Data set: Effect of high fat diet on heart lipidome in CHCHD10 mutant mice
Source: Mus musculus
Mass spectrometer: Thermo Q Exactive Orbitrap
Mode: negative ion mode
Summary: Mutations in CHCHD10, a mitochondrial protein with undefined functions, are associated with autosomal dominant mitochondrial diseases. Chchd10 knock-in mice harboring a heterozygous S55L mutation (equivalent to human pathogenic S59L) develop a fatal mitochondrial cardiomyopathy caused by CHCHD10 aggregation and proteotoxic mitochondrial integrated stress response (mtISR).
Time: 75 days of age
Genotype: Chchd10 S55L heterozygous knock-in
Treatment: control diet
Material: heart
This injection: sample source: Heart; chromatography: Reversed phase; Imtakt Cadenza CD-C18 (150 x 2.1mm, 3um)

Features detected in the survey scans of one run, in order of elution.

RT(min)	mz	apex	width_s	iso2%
8.50	584.2758	6.3e4	10	-
8.50	594.2736	6.3e4	11	-
8.50	662.2614	5.4e4	9	-
8.50	548.2768	5.2e4	10	-
8.56	490.3312	9.5e4	10	-
8.58	329.2492	6.4e4	10	-
8.60	485.0698	5.6e4	11	-
8.62	776.1281	6.2e4	8	29
8.64	494.3262	4.4e5	12	5
8.64	971.5079	2.1e5	11	18
8.64	562.3137	7.0e4	11	-
8.73	466.3313	1.6e5	9	-
8.75	221.1549	6.5e4	14	-
8.77	311.1691	5.7e5	11	5
8.77	325.1847	5.6e5	11	4
8.77	297.1533	1.9e5	11	8
8.77	466.1670	1.9e5	10	9
8.77	363.2103	1.3e5	9	-
8.77	481.3332	1.3e5	12	-
8.77	534.1547	1.0e5	12	12
8.77	364.2114	1.0e5	9	-
8.77	265.1483	1.0e5	10	-
8.77	455.1133	9.2e4	9	-
8.77	451.1153	7.9e4	9	70
8.77	473.2833	7.6e4	12	-
8.77	340.2037	7.5e4	14	-
8.77	456.1148	7.2e4	9	-
8.77	470.1616	6.4e4	9	-
8.79	293.1763	2.9e5	15	-
8.79	379.1583	2.5e5	7	5
8.79	231.9319	1.9e5	11	-
8.79	398.1325	1.7e5	10	31
8.79	457.1138	1.2e5	9	45
8.79	427.1639	1.1e5	9	28
8.79	642.3966	9.6e4	7	14
8.79	454.1143	8.9e4	9	-
8.79	440.0752	8.8e4	10	102
8.79	634.8824	6.5e4	11	38
8.79	658.3909	6.0e4	7	-
8.79	650.9504	6.0e4	14	39
8.79	441.1184	5.5e4	9	36
8.79	389.2095	5.2e4	12	-
8.81	995.1941	1.1e5	9	16
8.81	897.4918	9.1e4	11	27
8.81	236.1057	7.7e4	15	-
8.81	1012.1842	7.1e4	10	-
8.81	367.2646	5.1e4	15	-
8.83	551.3300	3.7e5	7	35
8.83	561.3588	2.0e5	9	-
8.83	515.3530	1.5e5	9	-
8.83	299.2596	9.1e4	11	-
8.85	596.3945	8.9e4	12	-
8.93	825.1096	1.5e5	10	30
8.95	577.3460	3.8e5	10	-
8.95	587.3749	2.7e5	10	5
8.95	541.3691	1.6e5	10	-
8.95	842.0999	1.3e5	9	30
8.97	655.3626	5.6e4	10	-
9.10	897.4921	7.4e4	14	16
9.12	329.2491	2.4e5	9	-
9.18	664.3820	1.1e5	10	9
9.18	613.3850	6.3e4	14	-
9.20	1013.4767	1.4e5	10	16
9.20	961.4633	7.1e4	10	17
9.22	945.4890	6.3e5	10	19
9.22	1030.4659	9.1e4	10	15
9.22	1081.4651	5.2e4	10	22
9.26	508.3412	5.5e4	11	-
9.28	630.3802	9.3e4	10	-
9.30	550.2829	5.4e5	10	5
9.30	533.2924	5.0e5	10	3
9.30	601.2802	1.6e5	9	-
9.30	305.2490	6.9e4	10	-
9.30	669.2676	6.1e4	9	-
9.30	585.2642	5.0e4	9	-
9.32	523.2634	7.3e4	10	40
9.32	299.2595	6.5e4	12	-
9.41	897.4918	7.1e4	13	-
9.49	961.4635	6.1e4	10	26
9.51	945.4894	5.9e5	10	18
9.51	1013.4772	1.3e5	11	17
9.51	1030.4666	9.2e4	10	15
9.51	1043.4667	5.1e4	10	17
9.53	1081.4663	5.3e4	10	-
9.60	576.3295	5.2e4	10	-
9.62	508.3415	3.2e5	11	6
9.62	736.5210	2.1e5	11	13
9.70	949.5235	4.8e5	11	15
9.70	971.5056	1.1e5	10	-
9.83	945.4896	4.6e5	11	17
9.83	467.3207	1.6e5	10	-
9.83	1030.4669	7.6e4	13	19
9.83	961.4632	5.4e4	11	29
9.85	1013.4774	1.1e5	11	18
9.85	305.2491	5.4e4	10	-
9.87	479.3208	1.1e5	9	-
9.87	973.5229	8.1e4	26	-
9.91	331.2649	6.5e4	10	-
9.99	949.5239	2.6e5	11	18
10.18	510.1547	6.6e4	10	-
10.20	442.1673	6.6e4	11	-
10.20	433.1138	5.2e4	9	-
10.22	355.1589	1.1e5	9	-
10.22	255.2335	1.1e5	16	-
10.22	374.1328	7.2e4	10	26
10.22	1023.2262	7.0e4	10	16
10.24	1040.2165	5.4e4	10	15
10.37	265.1483	9.0e4	12	-
10.37	442.0908	8.8e4	10	83
10.37	423.3277	6.5e4	27	-
10.37	221.1550	5.7e4	26	-
10.39	311.1692	5.3e5	22	-
10.39	381.1744	2.6e5	7	-
10.39	459.1295	1.6e5	10	37
10.39	231.9319	1.6e5	26	-
10.39	400.1481	1.4e5	12	36
10.39	536.1702	1.1e5	13	-
10.39	456.1300	1.1e5	11	-
10.39	457.1289	1.1e5	11	-
10.39	326.1882	9.3e4	23	-
10.39	453.1309	8.2e4	11	71
10.39	634.8823	7.6e4	13	33
10.39	458.1304	7.4e4	10	-
10.39	650.9507	6.3e4	26	-
10.39	646.4282	5.9e4	10	-
10.39	662.4232	5.8e4	7	-
10.39	443.1343	5.1e4	11	34
10.41	281.2489	5.1e5	12	2
10.41	293.1764	2.8e5	26	-
10.41	468.1827	1.8e5	11	8
10.41	366.2268	8.9e4	11	-
10.41	365.2256	8.7e4	11	-
10.41	429.1797	7.5e4	11	51
10.41	242.9438	5.9e4	56	-
10.41	472.1769	5.2e4	11	-
10.43	473.2834	7.6e4	23	-
10.43	236.1058	7.4e4	26	-
10.49	947.5052	4.1e5	13	-
10.49	492.3467	3.6e5	11	5
10.49	1015.4928	1.2e5	12	21
10.49	560.3344	6.0e4	11	-
10.51	1032.4823	5.4e4	14	15
10.65	865.5049	1.9e5	11	18
10.65	971.5081	8.1e4	11	-
10.88	606.3809	2.5e5	11	11
10.88	579.3616	7.1e4	11	43
10.90	632.3965	3.7e5	11	7
10.90	605.3776	1.4e5	10	-
10.90	615.4063	1.1e5	10	8
10.90	569.4006	5.2e4	11	-
10.94	767.4889	1.5e5	11	13
11.05	897.4926	5.6e4	14	-
11.07	951.5394	1.3e5	23	19
11.11	841.5049	2.2e5	10	18
11.15	911.4631	6.7e4	11	-
11.26	605.4075	1.4e5	10	10
11.47	885.4920	8.2e4	12	18
11.47	961.4636	4.9e4	12	-
11.49	945.4896	4.5e5	12	-
11.49	1013.4772	1.2e5	12	15
11.53	764.5519	8.0e4	10	-
11.53	1030.4669	7.4e4	12	-
11.84	743.4889	2.7e5	11	12
11.94	793.5044	3.5e5	10	15
11.97	854.4998	3.5e5	12	18
11.97	927.5395	3.1e5	20	17
11.97	867.5203	2.0e5	11	17
11.99	876.4818	5.7e4	14	50
12.03	843.5205	5.8e4	12	14
12.05	949.5227	2.6e5	14	19
12.05	604.4630	1.3e5	11	8
12.05	881.5204	6.6e4	19	17
12.07	971.5059	5.5e4	12	-
12.19	880.5160	6.0e4	14	-
12.24	905.5213	1.4e5	11	19
12.30	837.4919	2.4e5	12	14
12.32	854.4803	1.1e5	11	-
12.32	905.4797	9.3e4	11	11
12.46	843.5204	1.5e5	11	17
12.46	1532.8363	5.2e4	12	31
12.56	830.5000	5.9e5	15	17
12.58	852.4819	9.2e4	15	-
12.66	869.5360	9.3e4	12	20
12.68	444.1065	5.5e4	11	74
12.70	650.9506	5.0e4	16	-
12.72	470.1986	7.8e4	10	-
12.72	461.1453	6.4e4	10	48
12.72	538.1861	6.2e4	12	-
12.72	402.1640	5.1e4	12	37
12.72	458.1458	5.0e4	10	-
12.74	949.5089	1.2e5	12	22
12.74	856.5138	7.1e4	26	-
12.74	966.4985	5.0e4	11	-
12.76	283.2647	1.2e5	15	-
12.76	618.4785	8.3e4	14	-
12.79	817.5046	1.1e5	14	-
12.85	574.4522	8.2e4	11	-
12.89	1370.7823	2.6e5	12	33
12.89	795.5201	1.6e5	12	14
12.89	872.5470	1.4e5	28	18
